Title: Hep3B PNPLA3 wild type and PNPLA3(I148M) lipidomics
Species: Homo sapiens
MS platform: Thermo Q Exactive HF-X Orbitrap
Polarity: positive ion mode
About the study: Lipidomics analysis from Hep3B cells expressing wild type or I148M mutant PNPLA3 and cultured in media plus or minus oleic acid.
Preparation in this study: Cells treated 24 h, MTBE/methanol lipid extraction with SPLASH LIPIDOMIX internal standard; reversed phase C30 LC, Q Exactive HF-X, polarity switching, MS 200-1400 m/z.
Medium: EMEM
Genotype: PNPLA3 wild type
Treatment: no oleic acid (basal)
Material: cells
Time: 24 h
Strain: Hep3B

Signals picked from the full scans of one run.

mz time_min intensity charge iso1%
383.3303 17.87 8.8e5 - -
577.5186 17.87 6.1e5 - -
1322.2635 17.89 5.2e6 1 92
688.6001 17.89 3.8e6 1 43
614.6232 17.89 3.6e6 1 47
1300.2811 17.89 2.8e6 1 93
264.2682 17.89 1.7e6 - -
678.6869 17.89 1.5e6 1 42
708.6969 17.89 8.2e5 - -
1306.2737 17.89 6.8e5 1 121
696.5919 17.89 6.6e5 1 33
709.7180 17.89 6.3e5 1 43
1284.2847 17.89 5.1e5 1 75
656.6542 17.89 5.1e5 - -
779.7954 17.89 4.8e5 1 62
829.7160 17.90 3.4e6 1 57
836.7325 17.90 5.2e5 1 65
840.7285 17.92 3.3e6 1 60
822.7174 17.92 9.8e5 1 57
1412.9572 17.92 6.5e5 1 88
862.7097 17.93 7.5e5 1 40
735.5696 17.98 1.2e6 1 52
721.5800 17.99 6.4e5 1 51
743.6377 18.01 5.3e5 1 35
830.6632 18.07 3.2e6 1 47
676.6600 18.08 1.1e6 1 49
698.6423 18.08 9.0e5 1 46
658.6490 18.08 8.1e5 1 55
995.9108 18.12 1.3e6 1 67
1362.9438 18.12 8.8e5 1 86
664.6626 18.12 7.8e5 - -
646.6513 18.12 5.7e5 - -
1488.9901 18.16 5.6e5 1 74
441.2974 18.16 4.9e5 - -
854.6986 18.16 4.9e5 1 63
795.6282 18.18 4.4e6 1 62
817.6098 18.18 3.0e6 1 54
839.6644 18.18 3.0e6 1 61
652.6600 18.18 1.8e6 1 45
622.6497 18.18 1.4e6 1 51
833.5838 18.18 9.3e5 1 49
868.6792 18.18 6.8e5 1 67
796.6993 18.18 6.0e5 1 47
706.6135 18.18 5.1e5 - -
711.5683 18.20 1.5e6 1 52
1371.9321 18.20 7.4e5 1 75
370.3547 18.20 6.9e5 - -
880.6770 18.20 6.4e5 1 63
671.5757 18.20 5.1e5 1 56
674.6450 18.20 4.7e5 - -
1388.9592 18.21 4.6e6 1 88
1438.9741 18.21 1.3e6 1 82
1393.9138 18.21 6.4e5 1 88
1276.3532 18.23 7.9e5 1 98
838.6916 18.24 6.6e5 - -
865.7650 18.26 6.3e5 - -
788.6755 18.28 1.7e6 1 64
762.6595 18.28 1.0e6 1 66
793.6321 18.28 5.3e5 1 58
838.7478 18.29 7.0e5 1 55
1419.9261 18.31 1.4e6 1 92
1397.9481 18.32 2.3e6 1 89
708.6970 18.32 6.4e5 - -
681.5941 18.32 4.8e5 - -
664.6608 18.34 3.8e6 - -
1464.9899 18.34 3.1e6 1 93
646.6496 18.34 2.8e6 1 53
743.6150 18.35 2.3e6 1 50
696.6500 18.35 2.0e6 1 49
727.6196 18.35 8.8e5 1 45
759.5918 18.35 6.4e5 - -
313.2735 18.35 6.3e5 - -
493.4247 18.35 6.2e5 - -
423.3829 18.35 5.7e5 - -
718.6093 18.35 5.3e5 - -
467.4091 18.35 4.8e5 - -
495.4403 18.35 4.8e5 - -
712.6445 18.37 4.0e6 1 53
722.6655 18.37 1.9e6 1 42
652.6598 18.38 1.9e6 1 53
866.7790 18.40 1.5e6 1 73
871.7356 18.40 8.2e5 - -
893.7925 18.40 7.6e5 1 57
577.5181 18.40 6.9e5 - -
890.7223 18.40 6.7e5 1 58
1423.9626 18.41 3.0e6 1 76
940.7384 18.41 1.3e6 1 64
916.7380 18.41 6.0e5 - -
966.7526 18.41 5.8e5 1 98
890.7780 18.41 5.2e5 1 78
1445.9409 18.43 1.8e6 1 87
840.7635 18.43 1.3e6 1 48
687.5708 18.43 1.0e6 1 43
1032.8195 18.43 9.4e5 - -
549.4873 18.43 7.6e5 1 46
551.5031 18.43 6.8e5 - -
864.7074 18.43 6.5e5 - -
662.6809 18.43 5.0e5 - -
1491.0053 18.44 2.6e6 1 103
865.7648 18.44 7.3e5 - -
369.3512 18.46 2.4e6 - -
838.7485 18.47 6.1e5 - -
1058.8355 18.49 8.4e5 1 63
840.7072 18.50 3.6e6 1 75
887.6883 18.50 1.9e6 1 62
1402.9751 18.50 1.7e6 1 96
805.6861 18.50 8.2e5 1 39
845.6615 18.50 7.2e5 - -
670.6328 18.50 5.6e5 1 48
1033.8222 18.50 4.8e5 - -
814.6912 18.52 5.4e6 - -
1449.9776 18.52 2.1e6 1 94
903.6616 18.52 1.6e6 1 66
864.7637 18.52 1.2e6 - -
898.7242 18.52 1.0e6 1 70
819.6464 18.52 1.0e6 1 63
599.5029 18.52 1.0e6 - -
909.7435 18.52 9.4e5 1 72
865.7085 18.52 9.3e5 - -
776.7480 18.52 9.0e5 1 44
830.6962 18.52 7.9e5 1 59
869.7200 18.52 6.3e5 - -
518.4932 18.52 5.9e5 - -
1471.9563 18.53 9.9e5 1 99
914.7805 18.53 8.6e5 1 88
383.3305 18.55 1.1e6 - -
888.7637 18.55 8.5e5 1 81
893.7233 18.55 6.7e5 - -
839.7520 18.55 5.0e5 - -
1351.3731 18.56 7.5e5 1 103
1350.3732 18.56 5.0e5 - -
1428.9900 18.58 2.8e6 1 89
1364.9584 18.58 9.9e5 1 91
867.7808 18.58 6.0e5 - -
874.7159 18.58 5.4e5 - -
1411.9633 18.58 4.8e5 1 85
769.6310 18.59 2.4e6 1 51
658.6468 18.59 1.5e6 1 46
743.6136 18.59 1.4e6 1 66
269.2262 18.59 1.1e6 - -
680.7033 18.59 1.0e6 1 46
785.6064 18.59 7.7e5 - -
820.7031 18.59 4.9e5 1 41
804.6823 18.61 1.5e6 - -
840.7632 18.61 6.3e5 1 53
1390.9749 18.64 6.5e6 1 82
872.7104 18.64 2.9e6 1 56
1373.9478 18.64 1.1e6 1 99
916.7390 18.65 2.3e6 1 70
802.6932 18.65 7.8e5 1 62
921.6947 18.65 6.9e5 - -
660.6648 18.66 5.1e6 1 47
700.6580 18.66 3.0e6 1 51
846.6953 18.66 3.0e6 1 60
722.7128 18.66 1.0e6 1 50
1395.9268 18.66 6.1e5 1 76
716.6301 18.66 4.9e5 - -
942.7540 18.68 1.7e6 1 78
1517.0205 18.68 1.3e6 1 79
1455.0050 18.69 2.1e6 1 88
1399.9637 18.71 4.0e6 1 82
1421.9409 18.71 1.9e6 1 84
941.8023 18.71 7.6e5 - -
923.7271 18.71 5.1e5 - -
795.6465 18.72 2.6e6 1 52
663.5704 18.72 1.0e6 1 54
811.6212 18.72 7.2e5 1 68
685.5543 18.72 5.7e5 1 62
547.4716 18.72 5.6e5 - -
752.6758 18.74 4.3e6 1 51
369.3513 18.74 3.1e6 1 31
871.6779 18.74 2.7e6 - -
726.6598 18.74 1.6e6 1 53
757.6304 18.74 1.1e6 1 47
887.6503 18.74 1.1e6 1 57
828.7081 18.74 9.8e5 - -
295.2264 18.74 7.3e5 1 22
845.6624 18.75 3.7e6 - -
967.8191 18.75 1.1e6 - -
897.6932 18.75 1.1e6 1 42
861.6362 18.75 1.1e6 1 55
277.2159 18.75 6.3e5 - -
896.7376 18.75 6.1e5 - -
892.7384 18.77 6.1e6 1 82
573.4871 18.77 1.3e6 1 39
942.8070 18.77 5.2e5 - -
940.7965 18.77 5.1e5 - -
383.3304 18.78 5.4e6 1 24
1493.0204 18.78 4.5e6 1 90
1519.0349 18.78 7.6e5 1 98
902.8168 18.78 6.1e5 - -
1481.0191 18.78 5.8e5 1 83
1425.9781 18.80 5.5e6 1 90
1447.9556 18.80 2.6e6 1 89
968.8229 18.80 7.1e5 1 46
764.7465 18.80 6.4e5 - -
776.7482 18.81 7.6e5 1 62
922.7231 18.81 6.7e5 - -
894.8088 18.83 1.0e6 1 79
790.7611 18.83 6.4e5 1 68
